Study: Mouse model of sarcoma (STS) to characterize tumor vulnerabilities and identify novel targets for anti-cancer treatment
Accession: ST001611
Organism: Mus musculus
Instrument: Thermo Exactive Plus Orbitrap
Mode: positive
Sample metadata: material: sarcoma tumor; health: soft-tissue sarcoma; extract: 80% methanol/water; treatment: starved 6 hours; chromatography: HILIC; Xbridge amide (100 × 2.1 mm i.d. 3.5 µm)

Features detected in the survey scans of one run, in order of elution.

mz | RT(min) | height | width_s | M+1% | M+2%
135.067 | 7.95 | 2.8e5 | 7 | - | -
221.186 | 7.95 | 2.5e5 | 6 | - | -
86.096 | 7.95 | 2.5e5 | 5 | - | -
332.254 | 7.95 | 2.4e5 | 5 | - | -
185.024 | 7.95 | 2.3e5 | 7 | - | -
315.116 | 7.95 | 2.2e5 | 5 | - | -
218.114 | 7.95 | 2.0e5 | 5 | - | -
340.101 | 7.95 | 1.8e5 | 9 | - | -
152.032 | 7.95 | 1.7e5 | 7 | - | -
781.841 | 7.95 | 1.7e5 | 7 | - | -
356.079 | 7.95 | 1.7e5 | 7 | - | -
267.023 | 7.95 | 9.9e4 | 9 | - | -
283.000 | 7.95 | 9.4e4 | 6 | - | -
203.034 | 7.95 | 8.7e4 | 5 | - | -
95.013 | 7.95 | 3.7e4 | 6 | - | -
361.210 | 7.97 | 4.6e5 | 6 | - | -
151.048 | 7.97 | 3.8e5 | 7 | - | -
152.093 | 7.97 | 3.7e5 | 7 | - | -
537.196 | 7.97 | 2.3e5 | 5 | - | -
221.567 | 7.97 | 2.2e5 | 6 | - | -
334.118 | 7.97 | 2.1e5 | 5 | - | -
132.138 | 7.97 | 2.1e5 | 10 | - | -
331.093 | 7.97 | 2.1e5 | 6 | - | -
229.067 | 7.97 | 1.9e5 | 8 | - | -
185.033 | 7.97 | 1.8e5 | 7 | - | -
221.019 | 7.97 | 1.7e5 | 6 | - | -
189.124 | 7.97 | 1.6e5 | 6 | - | -
760.585 | 7.97 | 1.4e5 | 34 | - | -
71.072 | 7.97 | 1.3e5 | 7 | - | -
166.063 | 7.97 | 1.2e5 | 5 | - | -
85.041 | 7.97 | 1.1e5 | 6 | - | -
171.077 | 7.97 | 1.1e5 | 5 | - | -
781.881 | 7.97 | 1.0e5 | 6 | - | -
71.071 | 7.97 | 5.7e4 | 7 | - | -
291.131 | 7.99 | 3.5e5 | 6 | - | -
190.119 | 7.99 | 2.9e5 | 5 | - | -
210.073 | 7.99 | 1.5e5 | 5 | - | -
226.050 | 7.99 | 1.2e5 | 7 | - | -
147.057 | 7.99 | 1.1e5 | 7 | - | -
226.084 | 7.99 | 9.9e4 | 5 | - | -
362.133 | 8.01 | 3.6e5 | 5 | - | -
252.145 | 8.01 | 2.8e5 | 31 | - | -
288.096 | 8.01 | 2.5e5 | 5 | - | -
366.080 | 8.01 | 2.4e5 | 6 | - | -
402.057 | 8.01 | 1.8e5 | 11 | - | -
369.213 | 8.01 | 1.7e5 | 6 | - | -
116.107 | 8.01 | 1.7e5 | 14 | - | -
143.030 | 8.01 | 1.6e5 | 13 | - | -
564.111 | 8.01 | 1.3e5 | 6 | - | -
476.093 | 8.01 | 8.6e4 | 5 | - | -
100.112 | 8.01 | 7.9e4 | 5 | - | -
70.065 | 8.01 | 6.0e4 | 13 | - | -
116.034 | 8.03 | 2.9e5 | 8 | - | -
173.021 | 8.03 | 2.7e5 | 7 | - | -
195.003 | 8.03 | 1.1e5 | 5 | - | -
174.149 | 8.03 | 7.1e4 | 6 | - | -
256.031 | 8.03 | 4.8e4 | 8 | - | -
215.052 | 8.03 | 4.7e4 | 6 | - | -
98.096 | 8.03 | 4.3e4 | 17 | - | -
385.129 | 8.05 | 2.2e5 | 8 | 12 | -
163.072 | 8.05 | 1.5e5 | 6 | - | -
391.159 | 8.05 | 1.2e5 | 4 | - | -
141.066 | 8.05 | 1.2e5 | 6 | - | -
204.098 | 8.05 | 1.2e5 | 7 | - | -
132.066 | 8.05 | 1.1e5 | 5 | - | -
405.210 | 8.05 | 1.0e5 | 6 | - | -
74.024 | 8.05 | 7.8e4 | 6 | - | -
150.076 | 8.05 | 6.2e4 | 6 | - | -
144.138 | 8.05 | 5.7e4 | 30 | - | -
179.983 | 8.05 | 4.6e4 | 17 | - | -
393.091 | 8.05 | 4.3e4 | 8 | - | -
126.066 | 8.05 | 4.1e4 | 15 | - | -
283.046 | 8.07 | 4.0e5 | 10 | - | -
116.071 | 8.07 | 3.9e5 | 8 | - | -
115.087 | 8.07 | 3.8e5 | 6 | - | -
182.115 | 8.07 | 3.1e5 | 6 | - | -
114.055 | 8.07 | 2.7e5 | 7 | - | -
490.074 | 8.07 | 1.6e5 | 10 | - | -
177.101 | 8.07 | 1.5e5 | 6 | - | -
389.132 | 8.07 | 1.1e5 | 8 | - | -
214.059 | 8.07 | 9.1e4 | 7 | - | -
351.199 | 8.07 | 8.1e4 | 5 | - | -
158.093 | 8.07 | 7.6e4 | 5 | - | -
524.151 | 8.07 | 7.5e4 | 5 | - | -
159.865 | 8.07 | 5.0e4 | 5 | - | -
172.153 | 8.07 | 4.9e4 | 7 | - | -
307.173 | 8.07 | 4.8e4 | 6 | - | -
298.053 | 8.07 | 2.9e4 | 6 | - | -
224.017 | 8.07 | 2.6e4 | 12 | - | -
449.078 | 8.07 | 2.5e4 | 5 | - | -
277.212 | 8.07 | 2.3e4 | 5 | - | -
160.122 | 8.09 | 2.8e5 | 7 | - | -
155.043 | 8.09 | 1.9e5 | 13 | - | -
70.065 | 8.09 | 1.6e5 | 18 | - | -
164.092 | 8.09 | 1.2e5 | 6 | - | -
183.086 | 8.09 | 9.3e4 | 5 | - | -
133.097 | 8.09 | 8.9e4 | 6 | - | -
177.958 | 8.09 | 6.8e4 | 20 | - | -
305.028 | 8.09 | 6.3e4 | 8 | - | -
205.023 | 8.09 | 5.3e4 | 15 | - | -
274.080 | 8.09 | 4.6e4 | 7 | - | -
128.018 | 8.09 | 4.5e4 | 20 | - | -
325.113 | 8.11 | 4.2e5 | 7 | 15 | -
257.090 | 8.11 | 3.6e5 | 11 | - | -
401.215 | 8.11 | 1.4e5 | 7 | - | -
484.143 | 8.11 | 1.1e5 | 5 | - | -
145.050 | 8.11 | 1.1e5 | 9 | - | -
386.240 | 8.11 | 8.7e4 | 8 | - | -
342.140 | 8.11 | 6.8e4 | 6 | - | -
203.007 | 8.11 | 6.8e4 | 9 | - | -
335.064 | 8.11 | 5.0e4 | 12 | - | -
179.973 | 8.11 | 5.0e4 | 11 | - | -
230.114 | 8.11 | 4.0e4 | 6 | - | -
161.980 | 8.11 | 3.5e4 | 21 | - | -
349.073 | 8.11 | 3.0e4 | 15 | - | -
399.347 | 8.11 | 3.0e4 | 17 | - | -
129.055 | 8.11 | 2.8e4 | 6 | - | -
164.008 | 8.13 | 3.7e5 | 17 | - | -
365.106 | 8.13 | 1.2e5 | 9 | - | -
323.145 | 8.13 | 1.1e5 | 16 | - | -
120.966 | 8.13 | 8.0e4 | 16 | - | -
218.125 | 8.13 | 6.0e4 | 6 | - | -
154.059 | 8.13 | 5.2e4 | 20 | - | -
102.968 | 8.13 | 4.3e4 | 21 | - | -
718.040 | 8.13 | 4.0e4 | 9 | - | -
159.113 | 8.13 | 3.9e4 | 10 | - | -
245.113 | 8.13 | 3.3e4 | 5 | - | -
354.285 | 8.13 | 3.0e4 | 14 | - | -
351.060 | 8.13 | 2.9e4 | 12 | - | -
469.071 | 8.13 | 2.7e4 | 12 | - | -
152.057 | 8.13 | 2.5e4 | 11 | - | -
213.124 | 8.15 | 1.2e5 | 9 | - | -
132.085 | 8.15 | 7.0e4 | 11 | - | -
118.069 | 8.15 | 5.6e4 | 62 | - | -
358.594 | 8.15 | 3.5e4 | 5 | - | -
102.066 | 8.15 | 3.2e4 | 15 | - | -
246.109 | 8.17 | 5.6e4 | 5 | - | -
156.069 | 8.17 | 5.0e4 | 7 | - | -
132.060 | 8.17 | 4.8e4 | 6 | - | -
132.087 | 8.17 | 4.2e4 | 11 | - | -
184.046 | 8.17 | 4.0e4 | 17 | - | -
145.097 | 8.17 | 3.1e4 | 11 | - | -
270.145 | 8.17 | 2.8e4 | 5 | - | -
263.061 | 8.19 | 4.5e5 | 6 | 13 | -
133.074 | 8.19 | 4.3e5 | 14 | 4 | -
279.039 | 8.19 | 3.8e5 | 6 | - | -
132.082 | 8.19 | 3.0e5 | 14 | - | -
132.072 | 8.19 | 2.4e5 | 16 | - | -
132.081 | 8.19 | 2.1e5 | 9 | - | -
190.119 | 8.19 | 1.9e5 | 5 | - | -
244.067 | 8.19 | 1.8e5 | 6 | - | -
134.081 | 8.19 | 1.8e5 | 14 | - | -
243.074 | 8.19 | 1.8e5 | 16 | - | -
160.097 | 8.19 | 1.5e5 | 14 | - | -
343.162 | 8.19 | 1.4e5 | 7 | - | -
132.066 | 8.19 | 9.8e4 | 7 | - | -
260.045 | 8.19 | 9.2e4 | 6 | - | -
232.130 | 8.19 | 9.2e4 | 5 | - | -
247.094 | 8.19 | 8.7e4 | 6 | - | -
122.081 | 8.19 | 8.6e4 | 12 | - | -
189.087 | 8.19 | 8.2e4 | 7 | - | -
132.084 | 8.19 | 8.2e4 | 11 | - | -
249.156 | 8.19 | 7.8e4 | 11 | - | -
761.589 | 8.19 | 7.5e4 | 14 | 23 | -
734.570 | 8.19 | 6.9e4 | 14 | - | -
316.995 | 8.19 | 5.5e4 | 6 | - | -
157.061 | 8.19 | 5.1e4 | 11 | - | -
370.118 | 8.19 | 5.0e4 | 7 | - | -
367.198 | 8.19 | 4.4e4 | 5 | - | -
157.097 | 8.19 | 4.2e4 | 11 | - | -
315.167 | 8.19 | 4.2e4 | 7 | - | -
240.096 | 8.19 | 4.1e4 | 5 | - | -
758.569 | 8.19 | 4.0e4 | 11 | - | -
322.993 | 8.19 | 3.9e4 | 18 | - | -
170.099 | 8.19 | 3.8e4 | 5 | - | -
172.072 | 8.19 | 3.5e4 | 7 | - | -
81.034 | 8.19 | 3.4e4 | 13 | - | -
392.288 | 8.19 | 3.3e4 | 14 | - | -
834.600 | 8.19 | 3.2e4 | 16 | - | -
206.067 | 8.19 | 2.6e4 | 12 | - | -
210.097 | 8.19 | 2.5e4 | 12 | - | -
208.133 | 8.19 | 2.5e4 | 11 | - | -
127.026 | 8.19 | 2.4e4 | 12 | - | -
288.203 | 8.21 | 4.1e5 | 9 | 13 | -
174.088 | 8.21 | 3.4e5 | 14 | 7 | -
286.140 | 8.21 | 2.0e5 | 6 | - | -
95.060 | 8.21 | 1.7e5 | 10 | - | -
84.081 | 8.21 | 1.7e5 | 23 | - | -
383.116 | 8.21 | 1.5e5 | 5 | - | -
310.177 | 8.21 | 1.4e5 | 9 | - | -
157.074 | 8.21 | 1.4e5 | 17 | - | -
125.000 | 8.21 | 1.2e5 | 14 | - | -
219.027 | 8.21 | 1.0e5 | 5 | - | -
185.071 | 8.21 | 9.5e4 | 14 | - | -
180.087 | 8.21 | 7.9e4 | 6 | - | -
262.051 | 8.21 | 7.4e4 | 10 | - | -
219.018 | 8.21 | 6.2e4 | 6 | - | -
301.017 | 8.21 | 6.0e4 | 7 | - | -
174.059 | 8.21 | 5.8e4 | 14 | - | -
90.091 | 8.21 | 5.4e4 | 15 | - | -
